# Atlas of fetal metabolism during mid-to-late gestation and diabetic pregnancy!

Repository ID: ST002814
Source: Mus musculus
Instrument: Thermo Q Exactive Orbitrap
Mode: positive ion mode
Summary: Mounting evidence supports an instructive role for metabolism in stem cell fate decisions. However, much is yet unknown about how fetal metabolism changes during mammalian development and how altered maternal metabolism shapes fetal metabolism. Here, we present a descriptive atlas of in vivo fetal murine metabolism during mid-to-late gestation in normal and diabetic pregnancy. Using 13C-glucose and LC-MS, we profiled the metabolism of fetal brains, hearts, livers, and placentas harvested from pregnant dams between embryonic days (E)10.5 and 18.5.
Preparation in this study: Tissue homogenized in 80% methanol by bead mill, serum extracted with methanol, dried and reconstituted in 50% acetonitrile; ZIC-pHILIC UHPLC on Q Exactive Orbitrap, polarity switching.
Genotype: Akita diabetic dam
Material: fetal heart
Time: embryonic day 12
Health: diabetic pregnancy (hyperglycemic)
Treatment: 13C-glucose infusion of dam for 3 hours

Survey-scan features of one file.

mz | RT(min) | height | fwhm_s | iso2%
416.156 | 6.80 | 3.1e4 | 29 | -
330.129 | 6.80 | 3.0e4 | 13 | -
179.064 | 6.80 | 2.9e4 | 44 | -
210.076 | 6.80 | 2.9e4 | 26 | -
167.070 | 6.80 | 2.9e4 | 13 | -
674.135 | 6.80 | 2.8e4 | 25 | -
344.090 | 6.80 | 2.4e4 | 22 | -
384.149 | 6.80 | 2.0e4 | 22 | -
390.133 | 6.80 | 2.0e4 | 19 | -
400.116 | 6.80 | 1.9e4 | 22 | -
360.140 | 6.80 | 1.9e4 | 19 | -
481.196 | 6.80 | 1.6e4 | 13 | -
163.071 | 6.80 | 1.6e4 | 16 | -
193.134 | 6.80 | 1.6e4 | 19 | -
212.342 | 6.80 | 1.5e4 | 22 | -
717.061 | 6.85 | 2.3e5 | 13 | -
315.158 | 6.85 | 2.1e5 | 47 | -
709.072 | 6.85 | 1.9e5 | 13 | -
212.060 | 6.85 | 1.8e5 | 26 | -
148.097 | 6.85 | 1.8e5 | 25 | -
212.084 | 6.85 | 1.6e5 | 41 | -
212.087 | 6.85 | 1.6e5 | 29 | -
165.076 | 6.85 | 1.0e5 | 16 | -
719.057 | 6.85 | 9.6e4 | 13 | -
669.180 | 6.85 | 8.8e4 | 25 | 34
256.165 | 6.85 | 8.0e4 | 54 | -
231.118 | 6.85 | 7.7e4 | 19 | -
206.133 | 6.85 | 7.6e4 | 16 | -
212.013 | 6.85 | 7.0e4 | 13 | -
388.107 | 6.85 | 7.0e4 | 19 | -
163.060 | 6.85 | 6.1e4 | 19 | -
186.097 | 6.85 | 6.1e4 | 13 | -
718.021 | 6.85 | 5.8e4 | 13 | -
175.060 | 6.85 | 5.5e4 | 16 | -
201.107 | 6.85 | 5.3e4 | 50 | -
157.050 | 6.85 | 5.2e4 | 16 | -
716.024 | 6.85 | 4.9e4 | 13 | -
707.075 | 6.85 | 4.8e4 | 13 | -
338.050 | 6.85 | 4.7e4 | 16 | -
232.121 | 6.85 | 4.7e4 | 13 | -
212.175 | 6.85 | 4.6e4 | 19 | -
212.051 | 6.85 | 4.5e4 | 38 | -
264.108 | 6.85 | 3.9e4 | 25 | -
332.075 | 6.85 | 3.7e4 | 22 | -
406.130 | 6.85 | 3.6e4 | 53 | -
183.044 | 6.85 | 3.4e4 | 28 | -
394.127 | 6.85 | 3.2e4 | 16 | -
129.055 | 6.85 | 3.1e4 | 16 | -
722.016 | 6.85 | 3.1e4 | 13 | -
340.047 | 6.85 | 3.1e4 | 22 | -
242.123 | 6.85 | 3.1e4 | 13 | -
190.082 | 6.85 | 3.0e4 | 10 | -
226.108 | 6.85 | 2.9e4 | 22 | -
345.188 | 6.85 | 2.9e4 | 16 | -
440.206 | 6.85 | 2.9e4 | 25 | -
188.103 | 6.85 | 2.6e4 | 19 | -
111.044 | 6.85 | 2.6e4 | 13 | -
260.172 | 6.85 | 2.1e4 | 13 | -
187.108 | 6.85 | 2.0e4 | 22 | -
415.142 | 6.85 | 2.0e4 | 22 | -
71.033 | 6.85 | 1.9e4 | 16 | -
227.062 | 6.85 | 1.7e4 | 16 | -
159.076 | 6.85 | 1.7e4 | 19 | -
215.103 | 6.85 | 1.7e4 | 32 | -
192.087 | 6.85 | 1.7e4 | 22 | -
276.192 | 6.90 | 1.6e5 | 16 | -
285.129 | 6.90 | 1.5e5 | 19 | -
223.092 | 6.90 | 1.3e5 | 19 | -
495.222 | 6.90 | 1.2e5 | 25 | 20
574.094 | 6.90 | 8.0e4 | 22 | -
302.144 | 6.90 | 7.1e4 | 13 | -
248.113 | 6.90 | 6.6e4 | 22 | -
223.081 | 6.90 | 6.4e4 | 28 | -
148.124 | 6.90 | 4.8e4 | 19 | -
205.118 | 6.90 | 4.4e4 | 28 | -
216.087 | 6.90 | 4.3e4 | 31 | -
322.090 | 6.90 | 3.7e4 | 19 | -
463.195 | 6.90 | 3.6e4 | 16 | -
204.087 | 6.90 | 3.3e4 | 38 | -
218.102 | 6.90 | 2.7e4 | 38 | -
141.999 | 6.90 | 2.6e4 | 19 | -
349.117 | 6.90 | 2.6e4 | 25 | -
523.223 | 6.90 | 2.5e4 | 19 | -
136.062 | 6.90 | 2.3e4 | 29 | -
244.118 | 6.90 | 2.1e4 | 35 | -
227.212 | 6.90 | 1.4e4 | 25 | -
312.136 | 6.96 | 2.1e5 | 22 | -
310.120 | 6.96 | 1.6e5 | 19 | -
280.109 | 6.96 | 1.5e5 | 19 | -
120.081 | 6.96 | 1.3e5 | 19 | -
249.037 | 6.96 | 1.3e5 | 22 | -
277.100 | 6.96 | 1.2e5 | 19 | -
444.151 | 6.96 | 9.4e4 | 22 | -
330.139 | 6.96 | 9.3e4 | 41 | -
120.031 | 6.96 | 8.4e4 | 19 | -
261.138 | 6.96 | 7.6e4 | 25 | -
164.029 | 6.96 | 7.5e4 | 19 | -
215.066 | 6.96 | 6.9e4 | 16 | -
517.204 | 6.96 | 5.9e4 | 22 | -
307.110 | 6.96 | 5.6e4 | 19 | -
300.129 | 6.96 | 5.3e4 | 22 | -
314.084 | 6.96 | 5.2e4 | 16 | -
292.102 | 6.96 | 5.1e4 | 19 | -
237.077 | 6.96 | 5.0e4 | 22 | -
284.085 | 6.96 | 4.6e4 | 19 | -
212.109 | 6.96 | 4.4e4 | 32 | -
501.242 | 6.96 | 4.3e4 | 19 | -
485.177 | 6.96 | 3.7e4 | 12 | -
228.123 | 6.96 | 3.4e4 | 85 | -
342.151 | 6.96 | 3.2e4 | 12 | -
218.044 | 6.96 | 2.9e4 | 19 | -
260.134 | 6.96 | 2.6e4 | 13 | -
174.076 | 6.96 | 2.5e4 | 22 | -
296.097 | 6.96 | 2.2e4 | 22 | -
196.081 | 6.96 | 2.0e4 | 25 | -
206.102 | 6.96 | 2.0e4 | 38 | -
207.124 | 6.96 | 1.7e4 | 32 | -
141.113 | 6.96 | 1.5e4 | 32 | -
331.153 | 7.01 | 2.8e5 | 19 | -
202.068 | 7.01 | 1.3e5 | 25 | -
234.097 | 7.01 | 1.3e5 | 25 | -
735.234 | 7.01 | 1.2e5 | 19 | -
193.095 | 7.01 | 1.1e5 | 79 | -
142.047 | 7.01 | 9.4e4 | 19 | -
245.074 | 7.01 | 8.2e4 | 19 | -
401.214 | 7.01 | 7.7e4 | 28 | -
279.047 | 7.01 | 6.5e4 | 22 | -
231.097 | 7.01 | 6.4e4 | 41 | -
146.165 | 7.01 | 5.6e4 | 119 | -
320.074 | 7.01 | 5.6e4 | 19 | -
240.118 | 7.01 | 5.6e4 | 22 | -
121.063 | 7.01 | 5.5e4 | 19 | -
358.197 | 7.01 | 5.1e4 | 16 | -
515.188 | 7.01 | 4.8e4 | 19 | -
198.043 | 7.01 | 4.7e4 | 16 | -
290.064 | 7.01 | 4.5e4 | 16 | -
237.107 | 7.01 | 4.2e4 | 19 | -
235.100 | 7.01 | 3.9e4 | 16 | -
212.075 | 7.01 | 3.4e4 | 47 | -
251.095 | 7.01 | 3.2e4 | 16 | -
178.071 | 7.01 | 3.2e4 | 28 | -
152.093 | 7.01 | 2.8e4 | 35 | -
252.048 | 7.01 | 2.3e4 | 25 | -
168.069 | 7.01 | 2.2e4 | 38 | -
172.097 | 7.01 | 1.8e4 | 35 | -
130.086 | 7.01 | 1.6e4 | 35 | -
247.140 | 7.06 | 1.2e5 | 19 | -
186.107 | 7.06 | 1.1e5 | 56 | -
120.052 | 7.06 | 1.0e5 | 16 | -
219.026 | 7.06 | 9.9e4 | 28 | -
120.070 | 7.06 | 9.7e4 | 16 | -
176.092 | 7.06 | 9.6e4 | 22 | -
120.051 | 7.06 | 9.5e4 | 28 | -
219.134 | 7.06 | 9.4e4 | 19 | -
310.112 | 7.06 | 8.4e4 | 22 | -
206.063 | 7.06 | 8.2e4 | 22 | -
360.149 | 7.06 | 6.7e4 | 19 | -
312.116 | 7.06 | 6.6e4 | 16 | -
120.069 | 7.06 | 6.0e4 | 28 | -
307.026 | 7.06 | 4.7e4 | 12 | -
208.089 | 7.06 | 4.4e4 | 25 | -
182.094 | 7.06 | 4.1e4 | 50 | -
212.112 | 7.06 | 3.5e4 | 38 | -
183.097 | 7.06 | 3.5e4 | 38 | -
120.072 | 7.06 | 3.3e4 | 12 | -
120.047 | 7.06 | 3.3e4 | 12 | -
236.104 | 7.06 | 2.5e4 | 12 | -
212.149 | 7.06 | 2.4e4 | 35 | -
174.112 | 7.06 | 2.0e4 | 38 | -
251.054 | 7.06 | 2.0e4 | 12 | -
204.117 | 7.11 | 1.1e5 | 56 | -
174.087 | 7.11 | 1.1e5 | 31 | -
405.068 | 7.11 | 9.1e4 | 19 | -
219.047 | 7.11 | 8.5e4 | 19 | -
502.144 | 7.11 | 7.9e4 | 12 | -
244.079 | 7.11 | 7.9e4 | 19 | -
124.087 | 7.11 | 7.0e4 | 230 | -
474.161 | 7.11 | 6.2e4 | 19 | -
294.117 | 7.11 | 6.1e4 | 25 | -
240.142 | 7.11 | 4.3e4 | 41 | -
338.182 | 7.11 | 4.1e4 | 19 | -
217.107 | 7.11 | 3.6e4 | 50 | -
300.138 | 7.11 | 3.0e4 | 15 | -
224.186 | 7.11 | 2.6e4 | 38 | -
258.001 | 7.16 | 2.7e5 | 12 | -
209.073 | 7.16 | 2.6e5 | 19 | -
343.153 | 7.16 | 2.6e5 | 22 | -
469.198 | 7.16 | 2.3e5 | 19 | -
258.079 | 7.16 | 1.7e5 | 16 | -
361.087 | 7.16 | 1.4e5 | 22 | -
135.067 | 7.16 | 8.6e4 | 91 | -
251.124 | 7.16 | 5.1e4 | 22 | -
367.164 | 7.16 | 4.7e4 | 19 | -
375.198 | 7.16 | 4.5e4 | 15 | -
120.032 | 7.16 | 3.9e4 | 12 | -
269.094 | 7.16 | 3.8e4 | 12 | -
290.269 | 7.16 | 3.6e4 | 252 | -
111.056 | 7.16 | 3.4e4 | 57 | -
225.047 | 7.16 | 2.7e4 | 12 | -
446.159 | 7.21 | 2.3e5 | 25 | 20
